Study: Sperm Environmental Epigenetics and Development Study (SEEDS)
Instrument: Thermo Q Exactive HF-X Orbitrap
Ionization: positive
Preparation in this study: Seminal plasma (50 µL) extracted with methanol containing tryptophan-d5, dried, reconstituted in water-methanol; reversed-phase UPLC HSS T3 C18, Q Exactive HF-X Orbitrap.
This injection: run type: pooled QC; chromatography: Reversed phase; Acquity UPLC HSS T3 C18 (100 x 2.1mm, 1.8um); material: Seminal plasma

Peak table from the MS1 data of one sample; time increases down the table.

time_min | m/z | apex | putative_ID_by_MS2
1.94 | 86.0965 | 9.6e8 |
1.94 | 132.0997 | 1.1e8 |
1.98 | 132.1020 | 3.0e9 |
2.18 | 218.1387 | 3.5e8 |
2.23 | 331.1611 | 2.9e8 |
2.33 | 364.1565 | 1.4e8 |
2.35 | 395.1906 | 7.7e7 |
2.35 | 132.1020 | 5.2e7 |
2.38 | 365.6594 | 8.8e7 |
2.38 | 409.9411 | 5.9e7 |
2.38 | 410.1917 | 4.8e7 |
2.40 | 132.1020 | 4.1e7 |
2.43 | 395.6826 | 3.3e8 |
2.43 | 387.1815 | 1.3e8 |
2.43 | 372.6672 | 1.0e8 |
2.43 | 387.4322 | 1.0e8 |
2.43 | 515.9067 | 3.1e7 |
2.45 | 366.6798 | 3.7e7 |
2.47 | 359.6723 | 7.1e7 |
2.47 | 359.9229 | 4.8e7 |
2.57 | 267.1500 | 7.0e7 |
2.59 | 370.7061 | 2.3e8 |
2.59 | 259.6321 | 1.6e8 |
2.62 | 331.1611 | 2.1e8 |
2.62 | 132.1020 | 2.8e7 |
2.64 | 268.1039 | 9.8e7 |
2.64 | 413.4449 | 3.0e7 |
2.70 | 424.1933 | 7.4e8 |
2.73 | 296.1529 | 3.0e7 |
2.75 | 184.0606 | 8.5e7 |
2.77 | 395.6826 | 1.8e8 |
2.77 | 284.0990 | 1.1e8 | C10H14N5O5+
2.84 | 262.1649 | 8.1e7 | CAR 5:0;O, C12H23NO5 [M+H]+
2.89 | 424.1934 | 2.3e8 |
2.96 | 253.1183 | 1.8e8 |
2.96 | 375.1147 | 5.1e7 |
2.99 | 424.1933 | 1.9e8 |
3.30 | 274.1648 | 8.5e7 | CAR 6:1;O, C13H23NO5 [M+H]+
3.30 | 195.1235 | 6.7e7 |
3.33 | 166.0859 | 4.2e8 |
3.35 | 120.0808 | 3.9e9 | C8H10N+
3.35 | 104.0576 | 3.8e7 |
3.36 | 120.0808 | 3.3e9 | C8H10N+
3.36 | 166.0906 | 6.6e7 |
3.36 | 247.1288 | 5.7e7 | C10H19N2O5+
3.36 | 95.0492 | 4.2e7 | C6H7O+
3.36 | 166.0900 | 4.2e7 |
3.36 | 168.0905 | 3.0e7 |
3.38 | 167.0895 | 6.9e8 |
3.38 | 149.0598 | 4.8e7 |
3.48 | 482.7218 | 2.7e8 |
3.48 | 482.9723 | 2.6e8 |
3.52 | 166.0726 | 5.2e7 |
3.55 | 167.0564 | 5.5e7 |
3.60 | 486.2256 | 2.0e8 |
3.60 | 486.4761 | 2.0e8 |
3.60 | 431.9695 | 1.9e8 |
3.60 | 432.2202 | 1.7e8 |
3.60 | 575.6239 | 9.5e7 |
3.60 | 432.7214 | 3.0e7 |
3.65 | 232.1543 | 9.4e8 | C11H22NO4+
3.72 | 483.2184 | 3.4e7 |
3.72 | 482.9678 | 3.2e7 |
3.74 | 232.1543 | 2.8e9 |
3.74 | 448.4567 | 5.9e7 |
3.74 | 448.7074 | 4.9e7 |
3.76 | 492.2327 | 6.4e7 |
3.76 | 492.4834 | 6.2e7 |
3.78 | 311.1236 | 3.2e8 | Glutamyltyrosine, C14H18N2O6 [M+H]+
3.81 | 274.1648 | 9.5e7 | CAR 6:1;O, C13H23NO5 [M+H]+
3.81 | 191.0735 | 6.1e7 |
3.83 | 249.0765 | 1.9e8 |
3.91 | 412.9776 | 5.7e8 |
3.91 | 413.2281 | 4.9e8 |
3.91 | 550.3013 | 1.0e8 |
3.93 | 245.6473 | 1.3e9 |
3.93 | 247.1288 | 2.3e8 | C10H19N2O5+
4.07 | 398.4738 | 1.5e9 |
4.07 | 398.7235 | 1.2e9 |
4.07 | 530.9621 | 2.6e8 |
4.17 | 279.1339 | 1.7e8 | tyrosyl-proline, C14H18N2O4 [M+H]+
4.17 | 220.1180 | 5.6e7 | pantothenic acid, C9H17NO5 [M+H]+
4.17 | 242.0999 | 4.5e7 |
4.22 | 407.9562 | 3.1e7 |
4.22 | 164.9846 | 2.9e7 |
4.27 | 449.8882 | 1.8e8 |
4.32 | 552.7625 | 4.0e7 |
4.34 | 468.8956 | 4.4e8 |
4.34 | 702.8398 | 9.4e7 |
4.34 | 433.1930 | 3.6e7 | C17H29N4O9+
4.38 | 409.5546 | 1.1e9 |
4.38 | 337.5295 | 6.8e8 |
4.38 | 613.8285 | 2.1e8 |
4.38 | 505.7911 | 1.5e8 |
4.38 | 460.2402 | 1.4e8 | C19H34N5O8+
4.38 | 581.2731 | 5.4e7 |
4.41 | 462.4817 | 5.0e7 |
4.41 | 462.7324 | 4.5e7 |
4.43 | 468.8955 | 1.2e8 |
4.45 | 549.0004 | 1.2e8 |
4.45 | 548.7497 | 1.2e8 |
4.47 | 205.0972 | 1.1e9 |
4.47 | 188.0707 | 1.1e9 |
4.47 | 520.0149 | 1.2e8 |
4.47 | 519.7642 | 1.1e8 |
4.47 | 146.0602 | 7.8e7 |
4.47 | 416.2129 | 4.9e7 |
4.47 | 416.0124 | 4.6e7 |
4.47 | 144.0809 | 4.4e7 |
4.47 | 118.0652 | 4.1e7 |
4.47 | 520.5162 | 2.9e7 |
4.52 | 668.3055 | 1.9e8 |
4.52 | 398.7193 | 5.7e7 |
4.52 | 398.9699 | 5.2e7 |
4.52 | 433.4189 | 3.6e7 |
4.59 | 157.0837 | 5.1e7 |
4.61 | 235.5815 | 6.6e7 |
4.61 | 454.1908 | 4.1e7 | C17H29N5NaO8+
4.61 | 201.1234 | 3.0e7 | C9H17N2O3+
4.68 | 445.2167 | 1.2e8 |
4.68 | 244.1543 | 8.1e7 | CAR 5:1, C12H22NO4 [M]+
4.68 | 276.1804 | 3.9e7 | CAR 6:0;O, C13H25NO5 [M+H]+
4.70 | 229.1547 | 1.1e9 |
4.73 | 452.5808 | 1.3e8 |
4.73 | 251.1365 | 4.5e7 |
4.75 | 116.0707 | 1.0e8 |
4.78 | 517.2507 | 5.7e8 |
4.78 | 517.0003 | 5.5e8 |
4.80 | 188.0707 | 3.7e7 |
4.85 | 399.8669 | 5.3e8 |
4.87 | 495.2418 | 4.2e7 |
4.87 | 495.4925 | 4.0e7 |
4.91 | 181.0721 | 1.2e8 |
4.96 | 246.1700 | 7.7e8 |
4.96 | 293.1131 | 5.7e7 |
4.96 | 116.9860 | 3.1e7 |
5.03 | 261.1445 | 1.0e8 | gamma-Glutamylleucine, C11H20N2O5 [M+H]+
5.06 | 246.1700 | 2.6e8 |
5.06 | 592.2892 | 4.0e7 |
5.06 | 395.8628 | 4.0e7 |
5.13 | 164.9845 | 3.4e7 |
5.13 | 149.0123 | 2.9e7 |
5.16 | 642.7290 | 8.8e7 |
5.16 | 642.9293 | 7.8e7 |
5.16 | 535.7753 | 6.1e7 |
5.16 | 642.5286 | 5.2e7 |
5.16 | 643.1297 | 5.0e7 |
5.16 | 535.6083 | 3.7e7 |
5.18 | 246.1699 | 3.3e7 |
5.21 | 460.2408 | 3.7e8 |
5.21 | 460.4912 | 3.5e8 |
5.21 | 613.6528 | 1.4e8 |
5.23 | 433.8741 | 2.3e8 |
5.23 | 523.2494 | 3.0e7 |
5.26 | 261.1444 | 3.9e8 | gamma-Glutamylleucine, C11H20N2O5 [M+H]+
5.28 | 653.0727 | 1.6e8 |
5.28 | 652.8222 | 1.2e8 |
5.28 | 522.8600 | 9.6e7 |
5.31 | 590.0311 | 1.9e8 |
5.31 | 589.7807 | 1.6e8 |
5.31 | 590.5319 | 6.5e7 |
5.41 | 497.0637 | 8.1e8 |
5.41 | 621.0778 | 6.4e8 |
5.41 | 496.8641 | 6.3e8 |
5.41 | 497.2634 | 5.5e8 |
5.41 | 620.8276 | 5.0e8 |
5.41 | 621.5786 | 2.2e8 |
5.41 | 827.4340 | 7.7e7 |
5.43 | 180.0655 | 9.2e7 | C9H10NO3+
5.48 | 584.0685 | 1.1e8 |
5.48 | 583.8179 | 9.1e7 |
5.51 | 420.2221 | 5.8e7 |
5.53 | 422.2012 | 4.4e7 |
5.56 | 487.2513 | 1.2e9 |
5.56 | 384.6891 | 2.6e8 |
5.56 | 384.9397 | 2.2e8 |
5.56 | 522.0283 | 4.3e7 |
5.56 | 521.7776 | 3.2e7 |
5.58 | 295.1288 | 1.3e8 | C14H19N2O5+
5.63 | 621.3237 | 2.9e7 |
5.65 | 149.0122 | 3.0e7 |
5.70 | 480.2434 | 1.4e9 |
5.73 | 569.5640 | 8.7e7 |
5.73 | 569.3134 | 6.9e7 |
5.77 | 628.0854 | 2.6e8 |
5.77 | 502.6696 | 2.4e8 |
5.77 | 627.8349 | 1.9e8 |
5.77 | 502.4693 | 1.8e8 |
5.77 | 502.8700 | 1.7e8 |
5.77 | 628.5864 | 8.7e7 |
5.77 | 503.0704 | 7.6e7 |
5.80 | 533.0403 | 2.0e8 |
5.80 | 532.7897 | 1.8e8 |
5.80 | 533.5414 | 5.3e7 |
5.80 | 710.0504 | 5.2e7 |
5.83 | 116.9859 | 3.1e7 |
5.88 | 670.5821 | 9.4e7 |
5.88 | 670.3315 | 7.0e7 |
5.88 | 536.6670 | 4.3e7 |
5.88 | 536.8674 | 3.6e7 |
5.88 | 536.4665 | 3.2e7 |
5.93 | 487.5880 | 6.2e8 |
5.93 | 601.3194 | 1.4e8 |
5.98 | 149.0122 | 3.6e7 |
6.03 | 195.0877 | 1.6e8 |
6.08 | 341.6794 | 1.4e8 |
6.10 | 263.1389 | 3.0e8 |
6.15 | 302.1960 | 3.4e8 | C15H28NO5+
6.15 | 583.3009 | 2.7e8 |
6.15 | 583.0502 | 2.0e8 |
6.15 | 777.0646 | 5.6e7 |
6.15 | 540.0481 | 5.0e7 |
6.15 | 539.7974 | 4.5e7 |
6.18 | 554.6796 | 4.8e8 |
6.18 | 554.8799 | 3.9e8 |
6.18 | 554.4793 | 3.2e8 |
6.18 | 693.0977 | 2.7e8 |
6.18 | 555.0802 | 2.3e8 |
6.18 | 462.4006 | 2.2e8 |
6.18 | 692.8472 | 1.8e8 |
6.18 | 462.2336 | 1.5e8 |
6.18 | 555.2806 | 9.0e7 |
6.28 | 116.9859 | 3.5e7 |
6.36 | 583.5470 | 4.3e7 |
6.36 | 583.2963 | 3.4e7 |
6.36 | 116.9859 | 3.2e7 |
6.38 | 612.3393 | 2.4e8 |
6.38 | 612.5897 | 1.7e8 |
6.49 | 149.0122 | 4.1e7 |
6.49 | 164.9845 | 3.7e7 |
6.54 | 776.3968 | 4.8e7 |
6.54 | 621.3186 | 4.4e7 |
6.54 | 621.5191 | 3.6e7 |
6.54 | 776.1462 | 2.9e7 |
6.67 | 260.1855 | 2.0e8 |
6.72 | 149.0123 | 4.3e7 |
6.72 | 164.9845 | 3.9e7 |
6.75 | 116.9860 | 3.6e7 |
6.80 | 457.6858 | 3.6e7 |
6.93 | 164.9845 | 3.9e7 |
6.96 | 149.0122 | 4.1e7 |
6.96 | 690.6094 | 3.2e7 |
7.04 | 545.7676 | 1.4e8 |
7.04 | 636.5677 | 3.9e7 |
7.07 | 636.8183 | 5.2e7 |
7.12 | 366.6872 | 4.2e7 |
7.12 | 396.2743 | 3.9e7 | C22H38NO5+
7.14 | 417.2110 | 8.4e7 |
7.19 | 712.3678 | 5.5e7 |
7.22 | 738.0496 | 9.4e7 |
7.22 | 737.8829 | 7.6e7 |
7.22 | 885.4583 | 6.6e7 |
7.22 | 885.6586 | 5.9e7 |
7.22 | 885.2580 | 5.6e7 |
7.22 | 632.7576 | 5.1e7 |
7.22 | 738.3833 | 5.1e7 |
7.22 | 632.9007 | 4.4e7 |
7.22 | 632.6146 | 4.1e7 |
7.22 | 885.8590 | 3.9e7 |
7.22 | 737.7159 | 3.1e7 |
7.27 | 745.3872 | 4.6e7 |
7.27 | 304.2117 | 3.7e7 | CAR 8:0;O, C15H29NO5 [M+H]+
7.27 | 745.2202 | 3.6e7 |
7.32 | 506.2863 | 8.1e7 |
7.32 | 606.0616 | 4.8e7 |
7.32 | 605.8110 | 3.7e7 |
7.54 | 612.5144 | 1.6e8 |
7.54 | 612.7147 | 1.4e8 |
7.54 | 765.3914 | 1.4e8 |
7.54 | 612.3141 | 9.9e7 |
7.54 | 612.9150 | 8.4e7 |
7.54 | 765.1409 | 8.0e7 |
7.54 | 613.1155 | 4.0e7 |
7.75 | 617.3216 | 2.9e8 |
7.75 | 617.5219 | 2.6e8 |
7.75 | 617.1214 | 1.8e8 |
7.75 | 771.4003 | 1.6e8 |
7.75 | 617.7223 | 1.6e8 |
7.75 | 771.1497 | 1.0e8 |
7.75 | 634.5830 | 9.3e7 |
7.78 | 634.3324 | 1.2e8 |
7.78 | 634.8337 | 4.5e7 |
7.83 | 164.9845 | 4.1e7 |
7.86 | 116.9859 | 3.9e7 |
7.99 | 164.9845 | 4.1e7 |
8.04 | 116.9860 | 3.8e7 |
8.07 | 771.6465 | 2.9e7 |
8.17 | 286.2011 | 3.7e7 | C15H28NO4+
8.31 | 149.0122 | 5.6e7 |
8.36 | 365.1933 | 3.3e7 | C18H30NaO6+
8.41 | 149.0122 | 5.7e7 |
8.46 | 579.2870 | 2.8e8 |
8.46 | 723.8571 | 2.4e8 |
8.46 | 579.4872 | 2.3e8 |
8.46 | 579.0868 | 1.9e8 |
8.46 | 723.6067 | 1.6e8 |
8.46 | 579.6876 | 1.3e8 |
8.46 | 579.8880 | 5.6e7 |
8.62 | 149.0122 | 6.3e7 |
8.73 | 149.0123 | 6.2e7 |
8.76 | 185.1149 | 3.2e7 |
8.81 | 149.0122 | 6.3e7 |
8.84 | 164.9845 | 5.7e7 |
8.84 | 116.9859 | 4.6e7 |
8.86 | 205.0600 | 4.4e7 |
8.86 | 183.0782 | 3.3e7 |
8.89 | 149.0122 | 6.4e7 |
8.97 | 793.7900 | 8.4e7 |
8.97 | 793.5898 | 7.8e7 |
8.97 | 793.9902 | 6.3e7 |
8.97 | 793.3896 | 4.0e7 |
8.97 | 794.1906 | 4.0e7 |
9.02 | 393.2245 | 2.2e8 |
9.02 | 317.2109 | 1.2e8 |
9.02 | 353.2320 | 8.0e7 | C20H33O5+
9.02 | 299.2004 | 7.0e7 |
9.02 | 335.2214 | 5.0e7 |
9.05 | 116.9859 | 4.0e7 |
9.05 | 389.1932 | 3.7e7 |
9.07 | 139.0730 | 3.4e7 |
9.15 | 149.0122 | 6.3e7 |
9.15 | 164.9845 | 6.0e7 |
9.15 | 116.9859 | 4.5e7 |
9.17 | 139.0730 | 3.8e7 |
9.23 | 456.2413 | 3.4e7 | C23H38NO6S+
9.25 | 395.2403 | 2.2e8 |
9.25 | 319.2266 | 1.3e8 | C20H31O3+
9.25 | 301.2160 | 9.2e7 |
9.25 | 355.2477 | 8.5e7 | C20H35O5+
9.25 | 337.2371 | 7.1e7 | C20H33O4+
9.27 | 227.1253 | 7.7e7 |
9.27 | 195.0992 | 4.9e7 |
9.34 | 391.2088 | 1.9e8 |
9.34 | 351.2163 | 7.9e7 | C20H31O5+
9.34 | 333.2057 | 5.7e7 |
9.34 | 315.1952 | 5.5e7 |
9.34 | 297.1847 | 2.9e7 | C20H25O2+
9.44 | 149.0122 | 6.7e7 |
9.44 | 139.0730 | 4.3e7 |
9.53 | 391.2090 | 9.9e8 |
9.53 | 351.2165 | 9.3e8 |
9.53 | 333.2059 | 7.8e8 |
9.53 | 315.1954 | 7.1e8 | C20H27O3+
9.53 | 297.1848 | 3.0e8 | C20H25O2+
9.53 | 279.1743 | 5.1e7 |
9.53 | 261.1849 | 3.4e7 | C17H25O2+
9.53 | 287.2004 | 3.0e7 |
9.53 | 231.1380 | 3.0e7 |
9.53 | 407.1741 | 2.9e7 |
9.53 | 273.1848 | 2.9e7 |
9.53 | 271.1692 | 2.8e7 | C18H23O2+
9.59 | 393.2246 | 2.7e8 |
9.59 | 317.2110 | 1.1e8 |
9.59 | 353.2321 | 1.0e8 | C20H33O5+
9.59 | 335.2215 | 9.6e7 |
9.59 | 299.2005 | 5.2e7 |
9.59 | 139.0730 | 4.5e7 |
9.64 | 164.9846 | 6.4e7 |
9.64 | 163.9767 | 2.9e7 |
9.77 | 393.2246 | 4.3e8 |
9.77 | 317.2110 | 2.2e8 |
9.77 | 353.2321 | 1.6e8 | C20H33O5+
9.77 | 299.2004 | 1.3e8 | C20H27O2+
9.77 | 335.2214 | 1.0e8 |
9.77 | 273.1847 | 3.5e7 | C18H25O2+
9.79 | 391.2090 | 9.8e7 |
9.79 | 351.2164 | 5.2e7 |
9.79 | 333.2058 | 3.2e7 |
9.79 | 315.1954 | 2.9e7 | C20H27O3+
9.95 | 393.2247 | 1.1e9 | C20H34NaO6+
9.95 | 317.2111 | 8.3e8 |
9.95 | 353.2322 | 7.3e8 | C20H33O5+
9.95 | 335.2216 | 7.1e8 |
9.95 | 299.2005 | 4.0e8 | C20H27O2+
9.95 | 289.2161 | 8.0e7 |
9.95 | 275.2005 | 6.8e7 | C18H27O2+
9.95 | 349.2373 | 6.7e7 | C21H33O4+
9.95 | 263.2005 | 5.5e7 |
9.95 | 273.1848 | 4.9e7 |
9.95 | 271.2056 | 4.0e7 |
9.95 | 409.1898 | 3.9e7 |
9.95 | 291.1954 | 3.4e7 |
9.95 | 281.1900 | 3.1e7 | C20H25O+
10.01 | 395.2405 | 1.4e8 |
10.01 | 319.2268 | 8.3e7 | C20H31O3+
10.01 | 301.2162 | 5.7e7 |
10.01 | 337.2372 | 4.1e7 |
10.01 | 355.2479 | 3.8e7 |
10.01 | 490.2915 | 2.9e7 | C26H40N3O6+
10.06 | 247.1694 | 5.4e7 | C16H23O2+
10.06 | 323.1829 | 4.4e7 |
10.06 | 263.1642 | 3.7e7 | C16H23O3+
10.06 | 321.1673 | 3.4e7 |
10.11 | 149.0123 | 7.3e7 |
10.18 | 393.2247 | 1.3e8 | C20H34NaO6+
10.18 | 353.2322 | 5.7e7 | C20H33O5+
10.18 | 317.2111 | 3.6e7 |
10.18 | 335.2215 | 3.4e7 |
10.23 | 149.0123 | 8.1e7 |
10.23 | 139.0730 | 5.5e7 |
